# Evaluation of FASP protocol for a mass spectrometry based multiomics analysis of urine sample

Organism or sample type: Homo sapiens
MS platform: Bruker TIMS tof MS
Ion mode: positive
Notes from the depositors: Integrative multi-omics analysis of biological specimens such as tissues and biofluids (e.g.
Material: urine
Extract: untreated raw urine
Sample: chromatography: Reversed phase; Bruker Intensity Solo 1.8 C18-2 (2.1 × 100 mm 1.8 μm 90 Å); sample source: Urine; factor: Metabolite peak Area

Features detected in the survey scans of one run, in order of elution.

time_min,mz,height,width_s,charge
6.71,223.093,2.8e3,10,-
6.71,212.087,2.2e3,9,-
6.72,466.223,3.5e3,5,1
6.72,311.135,3.4e3,7,-
6.72,463.125,2.7e3,8,-
6.72,281.095,2.3e3,6,-
6.72,382.107,2.2e3,7,-
6.72,356.095,1.8e3,9,-
6.73,327.082,8.5e3,6,1
6.73,326.191,5.9e3,6,1
6.73,185.126,3.5e3,6,-
6.73,391.094,2.2e3,6,-
6.73,369.112,1.8e3,6,-
6.74,369.076,4.9e3,6,1
6.74,239.136,4.4e3,6,-
6.74,427.128,3.0e3,6,1
6.74,260.055,2.7e3,7,-
6.74,293.111,2.6e3,5,-
6.74,403.137,2.4e3,6,-
6.74,325.083,1.8e3,9,-
6.75,385.107,4.5e3,7,-
6.75,231.109,4.1e3,6,-
6.75,342.186,4.0e3,5,1
6.75,193.046,3.3e3,7,-
6.75,431.214,2.8e3,5,1
6.75,439.213,2.6e3,4,-
6.75,367.097,1.8e3,10,-
6.76,487.164,4.9e3,6,-
6.76,223.141,3.7e3,5,-
6.76,346.217,3.3e3,6,-
6.76,383.091,2.6e3,9,1
6.76,149.057,2.2e3,7,-
6.76,232.114,2.1e3,10,-
6.76,453.180,1.9e3,5,-
6.76,389.211,1.8e3,6,-
6.77,109.026,3.7e3,6,-
6.77,320.116,3.5e3,10,-
6.77,301.171,2.7e3,6,-
6.77,191.067,1.9e3,6,-
6.77,318.222,9.4e3,9,1
6.77,407.089,8.9e3,7,1
6.77,234.073,1.9e3,9,-
6.78,185.078,5.4e3,6,-
6.78,259.105,5.4e3,7,1
6.78,445.139,3.9e3,7,1
6.78,277.115,3.9e3,7,1
6.78,289.033,2.8e3,6,-
6.78,207.109,2.1e3,6,-
6.79,192.063,5.3e3,6,1
6.79,258.166,4.5e3,5,1
6.79,184.057,4.4e3,7,-
6.79,261.111,4.2e3,3,-
6.79,392.174,3.0e3,4,-
6.79,53.038,2.7e3,10,-
6.79,206.039,2.4e3,7,-
6.79,361.108,2.3e3,8,-
6.79,407.182,1.8e3,6,-
6.79,257.008,1.8e3,6,-
6.80,278.138,7.1e3,4,1
6.80,243.109,4.3e3,5,-
6.80,387.195,3.6e3,6,1
6.80,252.083,3.4e3,7,-
6.80,402.227,2.8e3,6,1
6.80,175.145,2.7e3,5,-
6.80,193.156,2.7e3,6,-
6.80,317.145,2.7e3,5,1
6.80,385.201,2.2e3,6,-
6.80,207.023,2.1e3,6,-
6.80,219.099,1.9e3,4,-
6.81,306.043,5.4e3,5,1
6.81,294.043,3.9e3,5,1
6.81,317.116,2.9e3,6,-
6.81,430.219,2.6e3,6,1
6.81,315.150,2.2e3,5,-
6.81,279.166,1.8e3,5,-
6.82,146.058,8.4e3,7,1
6.82,840.978,2.2e3,5,2
6.82,342.064,1.9e3,5,-
6.82,285.120,1.8e3,16,-
6.83,560.988,9.4e3,5,3
6.83,302.145,3.7e3,16,1
6.83,269.109,3.6e3,6,-
6.83,152.068,3.4e3,5,-
6.83,328.098,3.4e3,6,1
6.83,354.077,3.0e3,6,-
6.83,351.064,2.2e3,5,-
6.84,245.089,7.1e3,5,-
6.84,157.073,6.1e3,4,-
6.84,285.080,5.3e3,5,1
6.84,221.089,4.6e3,5,1
6.84,333.205,4.5e3,8,-
6.84,346.192,2.7e3,6,1
6.84,229.061,2.5e3,5,-
6.85,195.062,5.0e3,3,-
6.85,203.078,4.3e3,5,-
6.85,215.172,3.3e3,6,1
6.85,217.094,3.1e3,5,-
6.85,360.186,2.8e3,6,-
6.85,175.084,2.7e3,5,-
6.85,393.074,2.5e3,3,-
6.86,244.093,7.8e3,5,-
6.86,378.163,1.9e3,8,-
6.86,314.192,1.8e3,5,-
6.87,223.141,3.9e3,5,-
6.87,432.274,2.5e3,5,-
6.87,269.145,2.1e3,8,-
6.88,637.324,6.7e3,5,1
6.88,324.175,3.4e3,6,1
6.88,428.204,3.2e3,4,-
6.88,470.214,2.7e3,5,1
6.88,401.136,2.4e3,11,-
6.88,310.161,2.3e3,3,-
6.88,303.096,2.3e3,5,-
6.89,46.064,5.4e3,11,-
6.89,421.162,2.9e3,7,-
6.89,284.087,2.8e3,7,-
6.90,416.206,4.4e3,6,1
6.90,446.215,2.1e3,4,1
6.91,249.110,3.0e3,9,-
6.91,100.074,2.6e3,6,-
6.91,846.240,2.0e3,8,-
6.91,734.320,1.9e3,5,1
6.91,847.245,1.9e3,8,-
6.92,433.230,4.3e3,5,1
6.92,582.133,2.9e3,10,-
6.93,831.275,4.0e3,8,-
6.93,322.127,2.3e3,9,-
6.94,583.139,3.7e3,9,1
6.94,304.207,2.7e3,5,-
6.94,553.180,2.5e3,9,-
6.95,232.187,6.2e3,4,1
6.95,211.105,1.8e3,8,-
6.96,86.095,9.4e3,11,-
6.96,567.169,5.5e3,9,1
6.96,214.177,2.1e3,4,-
6.97,130.370,8.6e3,7,-
6.97,202.083,4.3e3,7,1
6.97,60.080,3.7e3,8,-
6.97,832.278,1.9e3,8,-
6.98,322.160,4.2e3,5,1
6.99,41.038,5.1e3,9,-
6.99,114.065,4.1e3,6,-
7.00,956.520,4.9e3,5,2
7.00,372.243,1.9e3,5,-
7.01,289.135,7.3e3,4,-
7.01,270.070,4.0e3,10,-
7.01,498.088,2.5e3,5,1
7.01,95.048,2.0e3,9,-
7.02,287.117,5.4e3,6,-
7.02,318.223,5.2e3,5,1
7.02,279.166,3.3e3,5,-
7.02,311.117,3.3e3,5,1
7.02,482.117,2.9e3,5,1
7.02,497.081,1.9e3,4,-
7.02,132.100,1.8e3,18,-
7.03,638.015,4.9e3,5,3
7.03,74.014,3.8e3,6,-
7.03,290.137,2.5e3,4,-
7.03,317.165,2.5e3,5,-
7.03,389.211,2.1e3,4,-
7.03,249.072,2.0e3,5,-
7.04,640.277,7.0e3,4,1
7.04,55.017,3.6e3,6,-
7.04,309.176,3.2e3,4,-
7.05,383.076,6.6e3,6,1
7.05,65.001,6.0e3,6,-
7.05,412.029,4.3e3,6,-
7.05,381.101,3.8e3,6,1
7.05,62.059,3.5e3,15,-
7.05,359.119,3.2e3,5,-
7.05,459.155,2.2e3,5,-
7.05,425.102,2.1e3,4,-
7.05,401.136,2.1e3,8,-
7.05,395.149,1.8e3,4,-
7.05,399.254,1.8e3,6,-
7.06,180.441,9.6e3,4,-
7.06,416.149,9.4e3,5,1
7.06,399.122,9.3e3,5,1
7.06,626.262,8.8e3,4,1
7.06,397.065,7.2e3,6,1
7.06,330.113,5.8e3,6,1
7.06,381.108,4.4e3,5,-
7.06,154.084,3.7e3,6,-
7.06,257.125,3.2e3,5,-
7.06,134.058,2.2e3,6,-
7.06,227.080,1.8e3,5,-
7.06,594.092,1.7e3,5,1
7.07,162.052,8.0e3,5,1
7.07,275.101,7.4e3,6,1
7.07,226.104,4.8e3,5,1
7.07,591.085,4.0e3,6,1
7.07,560.143,3.6e3,5,1
7.07,138.089,3.3e3,6,-
7.07,70.064,2.8e3,5,-
7.07,225.120,2.6e3,6,-
7.07,578.178,2.0e3,5,1
7.07,38.963,1.8e3,9,-
7.07,413.036,6.5e3,6,1
7.07,328.182,3.6e3,6,-
7.07,272.089,2.7e3,5,-
7.07,259.096,2.2e3,5,-
7.07,399.086,2.1e3,5,-
7.07,255.129,2.0e3,8,-
7.08,381.075,5.5e3,6,-
7.08,362.079,5.0e3,6,-
7.08,152.068,4.9e3,8,-
7.08,280.117,4.3e3,11,-
7.08,349.134,3.2e3,6,1
7.08,452.151,3.1e3,6,-
7.09,283.111,7.6e3,4,-
7.09,309.137,5.0e3,6,-
7.09,164.068,4.8e3,7,1
7.09,356.092,3.2e3,9,1
7.09,394.203,3.1e3,5,-
7.09,323.063,2.6e3,8,-
7.09,281.095,2.4e3,6,-
7.09,339.099,2.0e3,11,-
7.10,251.135,9.6e3,9,1
7.10,336.152,3.0e3,5,-
7.10,277.113,3.0e3,8,-
7.10,85.027,2.5e3,5,-
7.10,241.102,2.5e3,5,-
7.10,330.131,2.2e3,5,-
7.10,358.107,2.1e3,7,-
7.10,330.177,2.1e3,5,-
7.11,213.109,8.6e3,4,-
7.11,371.139,4.2e3,8,1
7.11,287.156,2.6e3,14,-
7.11,449.156,2.3e3,7,-
7.11,616.216,2.2e3,6,1
7.11,334.170,1.8e3,13,-
7.12,457.107,4.7e3,6,1
7.12,241.085,3.6e3,6,-
7.12,342.111,1.9e3,9,-
7.13,460.232,3.8e3,5,1
7.13,326.191,2.3e3,5,-
7.13,348.233,1.9e3,5,-
7.13,335.191,1.8e3,5,-
7.13,396.163,1.8e3,5,-
7.14,175.120,6.5e3,6,-
7.14,470.213,4.1e3,5,1
7.14,191.115,3.7e3,7,-
7.15,297.140,4.3e3,8,1
7.15,465.187,4.0e3,5,-
7.15,195.062,3.9e3,6,-
7.15,197.125,3.6e3,6,-
7.15,516.201,3.3e3,6,-
7.15,192.099,3.2e3,6,-
7.15,233.124,2.5e3,8,-
7.15,393.074,2.4e3,8,-
7.15,148.110,2.1e3,7,-
7.16,301.081,6.2e3,7,-
7.16,379.206,5.1e3,5,1
7.16,318.176,2.8e3,5,-
7.16,371.092,2.8e3,6,-
7.16,261.121,2.7e3,5,-
7.16,514.257,2.5e3,4,-
7.16,259.071,2.4e3,6,-
7.16,225.120,2.4e3,3,-
7.16,165.052,1.8e3,8,-
7.17,255.076,2.4e3,7,-
7.17,296.181,2.0e3,5,-
7.17,419.196,2.0e3,11,-
7.17,347.155,1.8e3,4,-
7.18,137.057,2.2e3,9,-
7.18,663.310,1.8e3,6,1
7.18,550.243,1.8e3,5,-
7.19,461.295,2.7e3,4,1
7.19,490.278,2.6e3,5,1
7.19,637.324,2.3e3,5,1
7.19,427.188,2.0e3,8,-
7.20,403.190,3.9e3,8,1
7.20,193.083,3.8e3,8,-
7.20,63.022,3.4e3,6,-
7.20,197.114,3.3e3,6,-
7.20,372.233,3.0e3,6,-
7.20,520.325,2.1e3,6,-
7.20,58.994,2.0e3,3,-
7.21,227.161,4.2e3,8,1
7.21,340.207,2.5e3,4,1
7.21,62.014,2.2e3,6,-
7.21,294.166,2.2e3,6,-
7.21,303.150,2.1e3,6,-
7.21,324.103,2.0e3,9,-
7.21,351.102,2.0e3,8,-
7.21,429.166,2.0e3,8,-
7.21,117.031,2.0e3,7,-
7.22,274.065,9.7e3,7,-
7.22,145.026,6.1e3,7,-
7.22,425.172,3.7e3,6,1
7.22,369.076,3.6e3,8,-
7.22,306.169,3.5e3,4,-
7.22,149.057,3.0e3,6,-
7.22,61.007,2.8e3,6,-
7.22,183.062,2.6e3,8,-
7.23,89.037,5.9e3,6,-
7.23,380.176,5.0e3,6,1
7.23,373.144,4.5e3,7,-
7.23,261.129,4.3e3,5,-
7.23,247.096,3.1e3,6,-
7.23,357.112,2.4e3,6,-
7.23,237.071,2.4e3,8,-
7.23,183.099,2.0e3,10,-
7.23,215.100,2.0e3,5,-
7.23,78.045,2.0e3,5,-
7.24,211.141,6.9e3,7,-
7.24,388.227,4.6e3,5,1
7.24,204.061,3.6e3,8,-
7.25,260.182,7.3e3,4,1
7.25,147.074,6.5e3,9,-
7.25,468.143,4.6e3,7,-
7.25,462.136,2.1e3,6,-
7.25,218.118,1.8e3,5,-
7.26,241.094,4.1e3,7,1
7.26,287.117,2.2e3,7,-
7.27,259.104,4.1e3,7,1
7.27,207.099,3.2e3,6,-
7.28,302.137,6.9e3,4,-
7.28,354.222,2.6e3,4,-
7.28,107.047,2.4e3,9,-
7.28,195.110,2.4e3,7,-
7.28,285.112,2.1e3,6,-
7.29,182.078,6.2e3,7,-
7.29,269.132,2.5e3,10,-
7.30,374.248,5.0e3,5,1
7.30,79.053,3.8e3,11,-
7.30,298.160,3.4e3,5,-
7.30,251.181,1.8e3,10,-
7.30,396.163,1.8e3,6,-
7.31,175.084,2.5e3,7,-
7.31,629.224,2.4e3,6,1
7.31,427.117,2.0e3,16,-
7.31,290.138,1.9e3,5,-
7.32,286.114,9.6e3,7,-
7.32,129.064,8.6e3,9,-
7.32,158.058,7.5e3,7,1
7.32,258.120,3.1e3,9,-
7.32,288.101,2.9e3,7,-
7.33,504.258,2.1e3,6,-
7.33,385.154,2.0e3,8,-
7.33,227.124,1.9e3,19,-
7.33,149.021,3.0e3,7,-
7.33,426.160,1.9e3,4,-
7.34,167.104,3.0e3,6,-
7.34,203.125,3.0e3,6,-
7.35,283.122,7.6e3,4,-
7.35,431.091,6.6e3,8,1
7.35,170.042,6.0e3,7,1
7.35,366.149,4.4e3,4,1
7.35,244.114,4.3e3,7,1
7.35,236.088,2.6e3,7,-
7.36,227.135,3.3e3,7,-
7.36,181.131,3.0e3,8,-
7.36,243.110,1.9e3,6,-
7.37,496.174,5.7e3,7,1
7.37,350.082,5.6e3,9,-
7.37,393.134,5.0e3,5,1
7.37,360.207,4.8e3,6,1
7.37,227.161,2.9e3,7,-
7.37,199.141,2.3e3,5,-
7.37,539.204,2.3e3,6,-
7.37,444.229,2.0e3,5,-
7.37,384.123,1.8e3,9,-
7.38,441.133,3.6e3,8,-
7.38,561.186,3.5e3,7,-
7.38,157.083,2.6e3,9,-
7.39,265.977,3.4e3,5,-
7.39,209.150,3.1e3,5,-
7.39,149.094,2.7e3,7,-
7.39,65.038,2.5e3,7,-
7.39,138.089,2.2e3,8,-
7.39,224.052,2.1e3,6,-
7.39,229.115,2.1e3,6,-
7.39,371.126,1.9e3,9,-
7.40,328.207,9.3e3,5,-
7.40,196.058,4.8e3,6,-
7.40,353.202,4.3e3,4,1
7.40,239.086,3.5e3,7,-
7.40,395.150,3.3e3,6,-
7.40,255.130,3.2e3,6,-
7.40,338.191,2.9e3,5,1
7.40,453.179,2.7e3,6,1
7.40,252.156,2.5e3,3,-
7.40,283.003,1.9e3,5,-
7.40,153.136,1.8e3,6,-
7.41,327.154,9.2e3,6,1
7.41,209.125,7.2e3,7,-
7.41,228.120,4.0e3,6,-
7.41,345.164,3.6e3,6,1
7.41,267.975,3.1e3,5,-
7.41,295.128,3.0e3,7,1
7.41,336.186,2.4e3,4,-
7.41,405.167,2.3e3,15,-
7.41,285.001,1.9e3,5,-
7.41,268.131,1.8e3,7,-
7.42,162.052,9.2e3,8,-
7.42,556.230,2.2e3,6,1
7.42,237.119,2.2e3,7,-
7.43,423.192,6.7e3,5,-
7.43,216.156,3.6e3,6,1
